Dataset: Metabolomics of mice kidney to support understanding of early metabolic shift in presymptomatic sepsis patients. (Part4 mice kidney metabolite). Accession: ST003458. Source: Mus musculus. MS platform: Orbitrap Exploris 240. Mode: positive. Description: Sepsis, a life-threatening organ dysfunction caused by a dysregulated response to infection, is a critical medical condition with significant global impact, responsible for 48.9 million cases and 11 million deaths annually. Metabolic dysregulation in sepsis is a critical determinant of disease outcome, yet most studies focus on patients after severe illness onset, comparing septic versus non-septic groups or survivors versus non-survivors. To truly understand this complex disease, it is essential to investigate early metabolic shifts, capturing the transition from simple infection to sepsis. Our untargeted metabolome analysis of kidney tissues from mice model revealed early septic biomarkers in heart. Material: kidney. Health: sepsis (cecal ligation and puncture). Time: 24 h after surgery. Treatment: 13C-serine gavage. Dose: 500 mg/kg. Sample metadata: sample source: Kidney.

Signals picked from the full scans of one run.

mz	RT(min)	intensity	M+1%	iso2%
325.199	9.62	2.2e6	19	-
285.206	9.62	1.3e6	21	-
455.288	9.62	8.3e5	61	-
892.542	9.62	6.9e5	54	-
848.516	9.63	9.9e5	55	13
804.490	9.65	1.3e6	47	18
422.311	9.65	1.0e6	28	-
427.267	9.66	2.9e6	24	-
405.285	9.66	9.0e5	18	-
217.143	9.67	1.6e6	12	-
760.463	9.67	1.3e6	48	13
185.117	9.67	8.4e5	-	-
309.204	9.68	2.3e6	19	-
203.128	9.68	1.5e6	12	-
716.437	9.68	1.2e6	49	18
231.159	9.68	7.6e5	-	-
672.411	9.70	1.0e6	39	13
628.385	9.72	7.2e5	46	-
318.264	9.73	6.0e5	20	-
584.359	9.74	6.1e5	34	-
444.362	9.75	4.6e5	34	-
343.332	9.90	6.9e5	21	-
590.322	9.97	1.1e6	34	-
463.131	9.99	2.0e6	42	25
480.157	9.99	5.8e5	38	-
371.101	9.99	5.7e5	25	-
297.082	9.99	4.8e5	-	-
445.120	9.99	4.7e5	42	-
526.293	10.01	4.8e5	39	-
566.322	10.02	1.4e6	28	-
402.358	10.03	2.2e6	23	-
502.293	10.05	1.5e6	30	-
272.258	10.05	1.3e6	16	-
228.232	10.15	8.3e5	14	-
299.258	10.20	7.5e5	21	-
261.242	10.25	5.2e5	-	-
568.340	10.28	1.2e6	34	-
363.172	10.28	6.9e5	22	-
385.154	10.28	4.3e5	27	-
194.115	10.30	4.9e5	-	-
544.340	10.34	9.5e5	27	-
520.340	10.40	2.8e6	27	6
570.356	10.40	1.1e6	32	-
364.342	10.43	4.4e5	20	-
371.101	10.46	7.8e5	35	17
87.082	10.55	5.4e5	-	-
488.325	10.56	6.8e5	23	-
408.369	10.57	5.3e5	30	-
600.468	10.58	5.4e5	-	-
496.340	10.61	1.7e6	27	5
556.442	10.61	6.1e5	30	-
546.356	10.62	1.6e6	33	7
512.416	10.63	6.4e5	-	-
172.133	10.64	8.4e5	-	-
194.115	10.64	7.4e5	-	-
155.107	10.64	4.6e5	-	-
303.253	10.65	1.6e6	15	-
285.242	10.65	1.2e6	18	-
452.395	10.69	6.8e5	29	-
532.352	10.69	6.5e5	23	-
661.411	10.78	5.0e5	80	-
496.421	10.81	7.2e5	38	-
639.398	10.83	6.1e5	87	-
617.385	10.84	7.1e5	74	-
468.390	10.86	5.2e5	-	-
595.372	10.88	8.4e5	68	-
573.359	10.91	8.8e5	73	-
551.346	10.95	8.4e5	78	-
399.359	10.96	5.2e5	28	-
529.332	10.98	7.9e5	67	-
507.319	11.02	5.8e5	63	-
253.214	11.03	8.0e5	15	-
688.521	11.03	5.2e5	38	-
644.495	11.05	7.3e5	36	-
600.468	11.09	9.8e5	34	-
392.288	11.10	6.8e5	-	-
556.442	11.12	1.1e6	30	-
391.284	11.13	2.7e6	-	-
413.266	11.13	1.1e6	26	-
512.416	11.14	1.3e6	30	-
468.390	11.18	1.5e6	25	-
275.258	11.19	2.0e6	18	-
654.332	11.20	1.7e6	36	7
424.364	11.20	1.4e6	32	6
380.337	11.21	1.0e6	23	-
319.284	11.22	9.4e5	19	-
363.311	11.22	6.7e5	20	-
336.311	11.23	6.9e5	19	-
658.510	11.49	6.0e5	39	-
614.484	11.52	7.9e5	35	7
570.458	11.54	9.8e5	32	-
526.432	11.58	1.1e6	30	-
553.408	11.58	5.5e5	-	-
522.356	11.60	5.8e5	32	-
482.405	11.61	9.1e5	27	-
438.379	11.65	6.5e5	29	-
315.253	11.68	4.7e5	17	-
371.316	11.75	1.1e6	24	-
698.264	11.76	1.0e6	-	-
554.176	11.76	8.0e5	54	36
371.101	11.76	4.9e5	36	-
682.290	11.77	2.2e6	-	-
677.335	11.84	1.4e6	32	-
660.309	11.84	8.5e5	-	-
430.389	11.84	7.1e5	32	-
570.458	11.86	8.8e5	34	-
683.294	11.89	6.9e5	-	-
526.432	11.90	7.8e5	36	-
163.977	11.95	1.0e6	-	-
482.405	11.95	7.5e5	29	-
485.812	11.95	6.5e5	-	-
438.379	11.97	5.5e5	-	-
294.920	12.16	5.1e5	-	-
278.245	12.19	9.4e5	21	-
163.977	12.37	9.5e5	-	-
353.266	12.41	2.6e6	20	-
313.274	12.41	7.9e5	18	-
331.284	12.41	7.6e5	19	-
540.447	12.82	4.5e5	29	-
282.279	12.92	1.1e6	25	-
362.327	13.01	6.3e5	22	-
369.240	13.02	3.1e6	21	-
683.543	13.02	2.3e6	46	12
239.237	13.02	7.3e5	18	-
374.307	13.03	5.3e5	-	-
87.082	13.20	5.1e5	-	-
654.259	14.38	6.2e5	-	-
312.326	14.67	2.7e6	22	-
